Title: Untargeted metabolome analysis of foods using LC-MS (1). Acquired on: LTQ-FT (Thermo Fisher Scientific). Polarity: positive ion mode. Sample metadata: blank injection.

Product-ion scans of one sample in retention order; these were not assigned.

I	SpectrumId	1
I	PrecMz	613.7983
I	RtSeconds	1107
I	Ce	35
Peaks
417.4644 (4380)
497.4280 (3196)
566.1032 (1919)
582.1343 (10000)
$$$$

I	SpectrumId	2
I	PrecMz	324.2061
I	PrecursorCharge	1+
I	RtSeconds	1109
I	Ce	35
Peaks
212.0970 (282)
268.1560 (10000)
269.0547 (103)
279.0615 (114)
$$$$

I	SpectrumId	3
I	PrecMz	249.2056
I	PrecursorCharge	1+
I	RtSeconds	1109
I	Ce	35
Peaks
100.9709 (710)
114.8742 (2097)
116.9848 (1021)
132.8272 (379)
135.0680 (158)
172.9840 (10000)
174.9937 (858)
193.1788 (661)
202.9660 (480)
205.0577 (225)
207.9580 (158)
208.8142 (112)
220.8831 (411)
230.9292 (1044)
$$$$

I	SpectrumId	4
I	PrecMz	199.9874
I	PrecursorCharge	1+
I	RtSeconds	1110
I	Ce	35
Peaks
121.2484 (177)
158.3284 (673)
158.9323 (10000)
182.0504 (487)
185.1123 (224)
$$$$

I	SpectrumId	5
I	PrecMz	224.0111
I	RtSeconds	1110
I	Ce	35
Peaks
135.1099 (318)
164.9662 (439)
178.0394 (404)
179.9385 (419)
182.9198 (10000)
200.9910 (424)
204.1387 (264)
206.1106 (604)
207.0960 (3694)
208.1507 (2527)
$$$$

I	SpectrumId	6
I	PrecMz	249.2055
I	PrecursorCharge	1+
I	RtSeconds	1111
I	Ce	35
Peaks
100.9451 (987)
113.9312 (187)
114.9154 (4236)
116.8844 (1259)
132.9939 (213)
172.9781 (10000)
174.9479 (983)
176.1745 (270)
193.0671 (450)
208.9714 (136)
217.2156 (203)
230.9875 (1348)
$$$$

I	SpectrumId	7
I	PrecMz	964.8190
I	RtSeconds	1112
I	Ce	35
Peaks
267.7416 (2458)
594.4486 (2510)
891.5552 (5059)
907.0697 (10000)
912.4638 (2683)
$$$$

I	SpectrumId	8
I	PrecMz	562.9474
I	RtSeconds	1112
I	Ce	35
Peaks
516.5923 (10000)
526.6146 (3308)
533.3172 (5762)
536.2278 (6543)
544.7798 (2076)
558.2502 (5498)
$$$$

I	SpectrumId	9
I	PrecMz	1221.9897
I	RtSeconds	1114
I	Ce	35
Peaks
455.1681 (363)
654.8971 (172)
666.0526 (344)
677.9370 (210)
746.4368 (209)
755.0749 (201)
765.9915 (1189)
778.2816 (338)
855.2308 (133)
858.7700 (304)
866.0699 (235)
867.3566 (945)
878.1366 (1079)
879.0433 (662)
890.2235 (455)
957.7489 (392)
978.0477 (859)
990.0698 (4561)
991.3076 (715)
1070.0160 (393)
1090.0803 (10000)
1091.1746 (451)
1185.6094 (103)
$$$$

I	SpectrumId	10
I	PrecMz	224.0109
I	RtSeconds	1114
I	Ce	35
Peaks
160.1371 (467)
164.9443 (234)
165.8617 (531)
177.8725 (432)
180.1629 (257)
182.9639 (10000)
193.1206 (1245)
200.8604 (425)
207.0730 (5918)
208.0939 (4321)
222.1618 (670)
$$$$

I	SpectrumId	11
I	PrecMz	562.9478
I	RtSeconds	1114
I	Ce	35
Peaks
500.9854 (10000)
507.0211 (8438)
544.8951 (6973)
$$$$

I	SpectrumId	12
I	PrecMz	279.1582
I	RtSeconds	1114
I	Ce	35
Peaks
95.0313 (159)
138.8864 (133)
144.8221 (143)
149.0367 (1088)
158.1890 (182)
166.9855 (2966)
172.8311 (132)
174.9903 (297)
187.1911 (234)
189.1535 (451)
197.1439 (153)
198.8087 (207)
200.8282 (188)
204.2561 (2240)
204.9776 (10000)
209.2456 (238)
221.1948 (194)
223.0388 (457)
225.1444 (153)
233.1686 (1157)
235.2204 (585)
237.1484 (547)
243.0880 (340)
249.7280 (122)
251.1202 (504)
261.2756 (1185)
$$$$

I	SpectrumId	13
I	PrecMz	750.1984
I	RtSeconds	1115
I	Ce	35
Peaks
216.1995 (3777)
374.8009 (10000)
650.8441 (2834)
670.8082 (2358)
731.6873 (9800)
732.8851 (6362)
735.8747 (9482)
$$$$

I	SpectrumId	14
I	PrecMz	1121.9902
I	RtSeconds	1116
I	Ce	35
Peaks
554.4662 (594)
665.8239 (1567)
755.1791 (930)
766.2197 (438)
770.3434 (834)
778.2200 (4038)
790.1350 (1140)
790.9807 (1564)
798.2167 (1000)
858.1794 (373)
870.4330 (1542)
877.9965 (3398)
879.7584 (1519)
889.9513 (5151)
890.6564 (1360)
971.1079 (680)
989.4764 (944)
990.1649 (10000)
991.3577 (1558)
$$$$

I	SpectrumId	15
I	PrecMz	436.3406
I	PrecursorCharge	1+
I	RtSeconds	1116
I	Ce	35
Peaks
149.0690 (126)
240.2831 (176)
278.9408 (260)
359.3147 (112)
391.0037 (10000)
391.9481 (218)
398.7157 (170)
409.9832 (240)
$$$$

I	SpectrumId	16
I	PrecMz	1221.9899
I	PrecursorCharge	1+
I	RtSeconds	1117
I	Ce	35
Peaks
554.2847 (845)
564.0898 (259)
755.5252 (163)
765.8640 (313)
767.1086 (199)
776.1014 (181)
778.0095 (321)
858.1362 (589)
878.1083 (1124)
879.3536 (280)
890.1469 (2349)
891.1239 (342)
895.9954 (317)
978.2056 (2430)
978.9977 (987)
979.9973 (160)
990.2170 (3772)
991.4076 (2438)
1070.0991 (238)
1090.0872 (10000)
1108.2947 (216)
1201.7726 (271)
$$$$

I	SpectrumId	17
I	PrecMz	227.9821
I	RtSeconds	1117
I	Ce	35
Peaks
186.9296 (10000)
191.1339 (185)
192.2392 (144)
193.2305 (381)
200.1409 (123)
210.1085 (363)
210.9920 (405)
$$$$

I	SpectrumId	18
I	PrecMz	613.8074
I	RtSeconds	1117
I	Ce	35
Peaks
309.3872 (784)
550.3609 (2800)
567.3032 (4458)
600.6129 (10000)
$$$$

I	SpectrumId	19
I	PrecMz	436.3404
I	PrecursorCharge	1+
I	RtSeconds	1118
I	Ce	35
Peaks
381.2620 (1082)
390.3381 (2018)
391.1291 (10000)
$$$$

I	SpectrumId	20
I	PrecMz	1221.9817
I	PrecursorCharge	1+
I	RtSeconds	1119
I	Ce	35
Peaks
358.0945 (207)
421.7296 (363)
534.3055 (657)
646.1631 (211)
665.6578 (619)
666.3484 (706)
756.1035 (805)
759.2279 (427)
765.9000 (864)
776.2640 (582)
778.1016 (1260)
858.1260 (731)
867.6622 (1829)
873.5787 (744)
890.3136 (3601)
891.2047 (303)
958.2981 (588)
970.3867 (715)
978.0956 (2351)
979.1029 (596)
990.0637 (3752)
991.1534 (263)
1069.7903 (750)
1089.9519 (10000)
1090.8362 (4949)
1109.1334 (500)
1152.6057 (1088)
1189.8552 (439)
$$$$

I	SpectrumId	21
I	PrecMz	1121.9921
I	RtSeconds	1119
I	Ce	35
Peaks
473.3196 (363)
546.5547 (150)
547.9225 (275)
552.9353 (159)
554.9154 (139)
566.1656 (142)
575.2351 (251)
578.1648 (248)
639.6261 (118)
655.0128 (326)
666.4174 (794)
667.1089 (129)
737.8234 (201)
758.1641 (119)
767.1389 (233)
778.1604 (2588)
779.2443 (918)
790.0544 (785)
870.1283 (170)
878.1001 (3162)
879.0149 (1254)
890.0325 (3811)
891.0753 (778)
897.9271 (148)
970.1632 (310)
990.0853 (10000)
991.2168 (2825)
1090.9751 (338)
$$$$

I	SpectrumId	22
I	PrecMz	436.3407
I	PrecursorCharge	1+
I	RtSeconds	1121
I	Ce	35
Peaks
195.0464 (380)
373.7773 (605)
391.1537 (10000)
418.9623 (337)
$$$$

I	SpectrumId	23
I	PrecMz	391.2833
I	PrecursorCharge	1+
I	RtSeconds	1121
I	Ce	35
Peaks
148.9084 (10000)
149.9499 (3591)
166.9460 (3384)
167.9579 (933)
259.8823 (647)
260.8506 (2566)
261.8950 (198)
278.7430 (2766)
280.0814 (7339)
332.9020 (464)
347.3516 (745)
350.9382 (2362)
351.6566 (698)
369.0365 (417)
373.9506 (3120)
375.2734 (338)
382.1407 (363)
$$$$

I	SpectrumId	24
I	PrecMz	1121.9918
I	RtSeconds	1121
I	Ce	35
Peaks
434.0684 (323)
455.0265 (117)
461.3411 (117)
555.1659 (316)
566.1553 (265)
646.5123 (167)
666.2360 (1130)
667.1765 (268)
678.2989 (124)
679.1771 (151)
746.2483 (435)
758.8998 (121)
766.1500 (1410)
778.1464 (2766)
779.2112 (221)
790.2578 (962)
796.9646 (621)
858.1272 (424)
868.4924 (160)
878.1211 (2534)
879.0629 (574)
890.1399 (5889)
890.9434 (160)
921.8739 (615)
970.9703 (325)
990.1820 (10000)
991.0800 (1083)
1122.0042 (6948)
$$$$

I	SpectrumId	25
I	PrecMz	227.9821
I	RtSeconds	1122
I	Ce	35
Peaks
71.0184 (218)
88.1201 (336)
158.1482 (217)
159.0617 (114)
186.9959 (10000)
191.1490 (590)
208.9725 (892)
209.8513 (125)
215.8914 (944)
$$$$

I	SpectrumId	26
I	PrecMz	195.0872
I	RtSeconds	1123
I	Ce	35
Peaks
109.9947 (621)
132.8696 (743)
137.9479 (10000)
139.0860 (247)
151.0483 (187)
153.8098 (246)
177.0740 (701)
$$$$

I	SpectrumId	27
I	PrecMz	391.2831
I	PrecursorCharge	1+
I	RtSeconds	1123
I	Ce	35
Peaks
149.0053 (8403)
150.0117 (5381)
167.0212 (7305)
167.7999 (1226)
260.0009 (3103)
279.9256 (10000)
351.0751 (5000)
$$$$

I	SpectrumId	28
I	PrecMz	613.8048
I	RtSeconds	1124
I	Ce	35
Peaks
357.1673 (4995)
470.3176 (7622)
484.3245 (8525)
526.9521 (3306)
541.5350 (1852)
569.3472 (7578)
575.8690 (1387)
583.9720 (3420)
595.1793 (10000)
595.7944 (8159)
$$$$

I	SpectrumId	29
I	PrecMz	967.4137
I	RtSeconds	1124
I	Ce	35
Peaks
878.9181 (10000)
$$$$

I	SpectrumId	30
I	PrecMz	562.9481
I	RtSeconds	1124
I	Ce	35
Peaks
244.0352 (10000)
$$$$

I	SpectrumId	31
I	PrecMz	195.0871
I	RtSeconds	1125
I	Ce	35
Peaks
88.9036 (206)
109.9676 (183)
133.0282 (621)
138.0457 (10000)
150.9383 (258)
154.0023 (150)
163.1407 (126)
166.9433 (109)
176.9185 (723)
$$$$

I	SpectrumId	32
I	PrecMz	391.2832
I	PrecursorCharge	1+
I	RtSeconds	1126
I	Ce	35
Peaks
148.9343 (10000)
149.9504 (1389)
166.8415 (4858)
260.1012 (604)
260.8294 (1918)
261.7359 (1613)
279.2201 (3708)
279.9912 (7017)
286.9886 (692)
326.2984 (551)
345.6928 (864)
367.4529 (974)
374.2928 (2180)
$$$$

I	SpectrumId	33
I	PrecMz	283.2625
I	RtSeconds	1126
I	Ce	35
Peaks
94.9185 (475)
97.0197 (211)
110.9143 (617)
121.0497 (363)
123.0130 (193)
124.9856 (516)
129.0119 (209)
133.1002 (630)
135.1491 (415)
149.0609 (391)
157.0139 (281)
160.9325 (199)
163.2105 (582)
165.0791 (195)
168.9480 (218)
171.0087 (317)
199.2230 (429)
213.2039 (1298)
223.1859 (630)
225.0576 (326)
227.1425 (267)
241.1570 (1306)
241.9728 (1530)
247.2725 (2264)
255.2988 (688)
265.2696 (10000)
266.2372 (405)
267.1582 (1335)
$$$$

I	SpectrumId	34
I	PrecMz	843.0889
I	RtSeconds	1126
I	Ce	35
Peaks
343.9451 (10000)
415.3830 (4290)
466.9904 (9038)
$$$$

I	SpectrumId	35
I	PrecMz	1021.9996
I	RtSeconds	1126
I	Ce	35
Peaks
464.6664 (229)
657.3356 (1210)
666.1611 (1805)
678.1683 (3242)
755.9245 (1036)
778.1624 (935)
778.9591 (322)
790.2133 (2703)
870.1136 (403)
890.1561 (10000)
891.0464 (2810)
$$$$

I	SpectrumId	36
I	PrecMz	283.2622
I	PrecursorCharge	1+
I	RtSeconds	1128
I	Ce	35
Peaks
80.9264 (179)
90.8952 (287)
92.8973 (268)
95.0603 (590)
96.9616 (401)
136.0865 (144)
137.0659 (478)
140.8790 (193)
149.1512 (446)
152.0031 (193)
153.0640 (259)
155.1035 (206)
157.1158 (375)
171.0276 (380)
185.1281 (212)
199.0709 (354)
205.2029 (234)
211.2326 (231)
223.0056 (490)
237.0738 (548)
241.1042 (1801)
242.0037 (948)
247.2832 (2510)
255.1670 (426)
265.2858 (10000)
267.0994 (1381)
268.8994 (208)
271.0137 (173)
$$$$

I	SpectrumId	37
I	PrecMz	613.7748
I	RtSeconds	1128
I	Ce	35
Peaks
275.0324 (1497)
507.9242 (10000)
534.1108 (1351)
564.4324 (3794)
572.8199 (1898)
576.3177 (8535)
577.7642 (2991)
$$$$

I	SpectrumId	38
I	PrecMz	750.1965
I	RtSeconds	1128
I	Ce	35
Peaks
687.4064 (10000)
733.6226 (8081)
$$$$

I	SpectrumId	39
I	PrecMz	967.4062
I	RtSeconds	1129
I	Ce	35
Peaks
335.1815 (1061)
944.8386 (10000)
$$$$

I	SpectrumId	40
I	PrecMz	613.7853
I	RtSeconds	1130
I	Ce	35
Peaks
572.3502 (10000)
$$$$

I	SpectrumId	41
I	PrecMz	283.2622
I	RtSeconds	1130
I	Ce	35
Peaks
95.0471 (4077)
108.9731 (6558)
128.8284 (8320)
149.1410 (2189)
163.1136 (7896)
164.9560 (8384)
185.0699 (4941)
197.0193 (2001)
241.8745 (10000)
253.8950 (5176)
267.9473 (2812)
$$$$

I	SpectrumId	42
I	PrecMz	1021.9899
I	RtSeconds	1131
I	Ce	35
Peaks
637.8486 (2029)
777.9258 (754)
790.2029 (2686)
799.2368 (3557)
890.1809 (10000)
891.1476 (6719)
$$$$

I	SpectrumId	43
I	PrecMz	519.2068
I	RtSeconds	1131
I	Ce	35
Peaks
318.7870 (4646)
435.0012 (8203)
477.9207 (5918)
500.7785 (6953)
507.3718 (10000)
$$$$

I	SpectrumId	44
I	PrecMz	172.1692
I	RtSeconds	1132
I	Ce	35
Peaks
116.0444 (346)
130.8499 (10000)
136.0515 (551)
154.1039 (4819)
$$$$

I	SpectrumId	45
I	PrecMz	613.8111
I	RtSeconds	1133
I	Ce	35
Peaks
555.4582 (10000)
$$$$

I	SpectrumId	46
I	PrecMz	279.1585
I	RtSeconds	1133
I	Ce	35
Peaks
104.8903 (138)
112.9752 (148)
148.9354 (1368)
167.0065 (1575)
177.0679 (358)
203.1983 (142)
204.9427 (10000)
232.9377 (321)
236.8694 (474)
237.9423 (709)
249.9134 (154)
261.1401 (1097)
$$$$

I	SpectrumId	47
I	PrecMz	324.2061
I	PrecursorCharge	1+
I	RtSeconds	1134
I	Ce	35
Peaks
212.1442 (283)
268.1196 (10000)
$$$$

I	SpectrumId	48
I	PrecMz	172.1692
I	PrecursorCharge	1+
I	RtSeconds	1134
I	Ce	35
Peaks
71.0104 (376)
71.9119 (246)
89.0027 (204)
115.9446 (204)
125.9197 (732)
130.9004 (10000)
149.0120 (136)
153.9776 (3267)
155.1477 (1635)
163.0135 (522)
172.1721 (164)
$$$$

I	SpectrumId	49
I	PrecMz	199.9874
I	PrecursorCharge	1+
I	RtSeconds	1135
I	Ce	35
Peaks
98.1078 (116)
108.0421 (105)
158.8869 (10000)
176.8850 (144)
182.0052 (296)
183.0079 (219)
$$$$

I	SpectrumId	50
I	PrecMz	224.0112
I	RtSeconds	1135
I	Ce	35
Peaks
165.1134 (390)
167.1653 (156)
178.1078 (351)
182.9785 (10000)
193.2228 (551)
200.7935 (1678)
202.8438 (202)
207.0133 (6597)
208.1800 (1836)
222.2593 (498)
$$$$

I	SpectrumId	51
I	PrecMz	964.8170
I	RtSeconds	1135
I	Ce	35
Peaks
488.3899 (1313)
947.5476 (10000)
$$$$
